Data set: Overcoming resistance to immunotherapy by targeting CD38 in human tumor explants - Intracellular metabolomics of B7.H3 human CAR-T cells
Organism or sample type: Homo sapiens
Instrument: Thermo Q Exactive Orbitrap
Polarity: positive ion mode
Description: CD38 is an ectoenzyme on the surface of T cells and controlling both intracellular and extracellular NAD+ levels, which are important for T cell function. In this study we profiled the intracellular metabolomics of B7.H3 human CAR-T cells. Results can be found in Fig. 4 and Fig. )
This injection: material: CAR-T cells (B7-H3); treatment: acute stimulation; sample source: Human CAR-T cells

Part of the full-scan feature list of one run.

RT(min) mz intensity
8.70 236.077 3.9e5
8.70 210.061 3.1e5
8.72 274.092 2.1e6
8.72 391.054 1.6e6
8.72 707.077 1.5e6
8.72 342.045 1.4e6
8.72 283.050 1.2e6
8.72 190.035 1.0e6
8.72 168.113 9.9e5
8.72 395.048 8.7e5
8.72 552.061 7.4e5
8.72 658.067 5.8e5
8.72 208.046 5.6e5
8.72 662.062 5.2e5
8.72 181.038 5.0e5
8.72 79.229 4.8e5
8.72 191.084 4.4e5
8.72 550.064 3.8e5
8.72 118.050 3.4e5
8.72 79.228 3.4e5
8.72 452.045 3.1e5
8.74 448.051 3.1e6
8.74 497.061 3.1e6
8.74 336.054 2.3e6
8.74 285.047 1.8e6
8.74 179.041 1.7e6
8.74 177.044 1.6e6
8.74 442.060 1.6e6
8.74 393.051 1.5e6
8.74 503.052 1.4e6
8.74 287.044 1.2e6
8.74 721.056 1.1e6
8.74 495.064 1.1e6
8.74 450.048 1.1e6
8.74 198.098 1.1e6
8.74 554.058 8.4e5
8.74 605.064 7.7e5
8.74 660.065 7.5e5
8.74 389.057 6.1e5
8.74 609.058 4.6e5
8.74 603.066 4.5e5
8.74 243.061 4.4e5
8.74 79.007 4.1e5
8.74 79.451 4.1e5
8.74 344.042 3.8e5
8.74 656.071 3.6e5
8.74 289.041 3.5e5
8.74 718.023 3.1e5
8.74 79.450 2.9e5
8.76 132.065 1.4e6
8.76 237.108 1.2e6
8.76 78.067 9.9e5
8.76 301.075 9.0e5
8.76 292.103 6.0e5
8.76 505.049 4.8e5
8.76 380.049 3.4e5
8.76 294.082 3.2e5
8.78 102.055 2.6e6
8.78 147.077 1.8e6
8.78 164.085 1.7e6
8.78 74.060 1.0e6
8.78 269.061 1.0e6
8.78 245.077 9.7e5
8.78 310.113 9.0e5
8.78 307.027 7.2e5
8.78 293.098 6.8e5
8.78 207.098 5.6e5
8.78 166.085 4.8e5
8.78 280.102 4.4e5
8.78 80.948 4.0e5
8.78 170.045 3.7e5
8.78 236.998 3.0e5
8.80 187.069 3.0e6
8.80 107.066 2.9e6
8.80 203.067 2.8e6
8.80 366.133 2.5e6
8.80 388.081 9.8e5
8.80 457.140 7.6e5
8.80 124.073 5.4e5
8.80 226.082 5.1e5
8.80 113.035 4.0e5
8.80 328.114 3.2e5
8.82 244.093 2.9e6
8.82 550.135 2.5e6
8.82 422.051 1.7e6
8.82 445.164 1.7e6
8.82 518.040 1.6e6
8.82 412.118 1.3e6
8.82 549.138 1.2e6
8.82 304.587 9.4e5
8.82 447.051 8.4e5
8.82 430.176 8.3e5
8.82 458.124 6.5e5
8.82 117.076 5.7e5
8.82 387.084 4.6e5
8.82 197.056 4.1e5
8.82 225.098 4.0e5
8.83 344.074 1.6e6
8.83 164.091 1.5e6
8.83 305.085 1.5e6
8.83 414.065 1.3e6
8.83 469.198 1.0e6
8.83 390.165 6.6e5
8.83 198.088 5.9e5
8.83 185.102 5.8e5
8.85 261.605 2.1e6
8.85 98.984 1.1e6
8.85 132.071 8.9e5
8.85 294.110 6.5e5
8.85 343.165 4.5e5
8.85 343.077 4.4e5
8.85 132.117 3.8e5
8.85 71.072 3.2e5
8.87 296.066 2.2e6
8.87 114.066 1.7e6
8.87 384.066 1.2e6
8.87 126.103 1.0e6
8.87 523.200 8.7e5
8.87 269.095 8.6e5
8.87 537.196 8.1e5
8.87 318.078 6.6e5
8.87 71.073 6.1e5
8.87 166.027 4.8e5
8.87 156.074 4.5e5
8.87 258.563 4.3e5
8.87 295.140 3.6e5
8.89 133.074 2.0e6
8.89 389.180 1.9e6
8.89 211.119 1.2e6
8.89 135.096 9.5e5
8.89 240.100 8.4e5
8.89 175.073 6.2e5
8.89 255.059 4.2e5
8.89 267.146 3.7e5
8.89 166.063 3.2e5
8.91 258.220 2.6e6
8.91 698.266 7.7e5
8.91 536.119 5.6e5
8.93 296.098 1.2e6
8.93 132.072 1.0e6
8.93 221.019 9.5e5
8.93 468.122 7.2e5
8.95 227.067 2.6e6
8.95 258.132 2.0e6
8.95 254.126 4.9e5
8.95 129.102 4.1e5
8.95 132.036 3.9e5
8.97 104.103 1.8e6
8.97 258.225 1.4e6
8.97 290.135 8.6e5
8.97 431.148 8.5e5
8.97 288.056 7.3e5
8.97 405.210 5.0e5
8.97 454.127 4.1e5
8.97 278.141 3.7e5
8.99 212.103 2.6e6
8.99 86.096 2.5e6
8.99 86.060 1.5e6
8.99 118.066 8.3e5
8.99 404.130 7.6e5
8.99 97.992 3.6e5
9.01 258.137 1.5e6
9.01 237.108 1.1e6
9.01 114.055 8.7e5
9.01 258.080 7.8e5
9.01 293.011 7.5e5
9.01 345.057 7.3e5
9.01 303.082 6.6e5
9.01 172.108 4.3e5
9.03 211.019 2.3e6
9.03 217.130 1.1e6
9.03 430.110 9.7e5
9.03 258.155 6.1e5
9.03 399.049 3.8e5
9.05 309.130 1.2e6
9.06 105.104 1.6e6
9.06 100.112 1.2e6
9.06 314.993 4.0e5
9.06 122.085 3.3e5
9.06 148.114 2.9e5
9.08 277.103 2.2e6
9.08 229.130 1.2e6
9.08 155.045 1.1e6
9.08 247.093 8.9e5
9.08 104.113 8.0e5
9.08 104.120 4.7e5
9.10 86.097 2.8e6
9.10 194.103 1.2e6
9.10 173.056 9.1e5
9.10 119.045 7.8e5
9.10 232.101 4.8e5
9.10 297.058 3.7e5
9.12 201.135 2.4e6
9.12 182.085 1.3e6
9.12 157.080 1.0e6
9.12 188.103 9.4e5
9.12 280.102 4.9e5
9.12 141.066 4.7e5
9.12 259.093 4.3e5
9.12 152.119 3.9e5
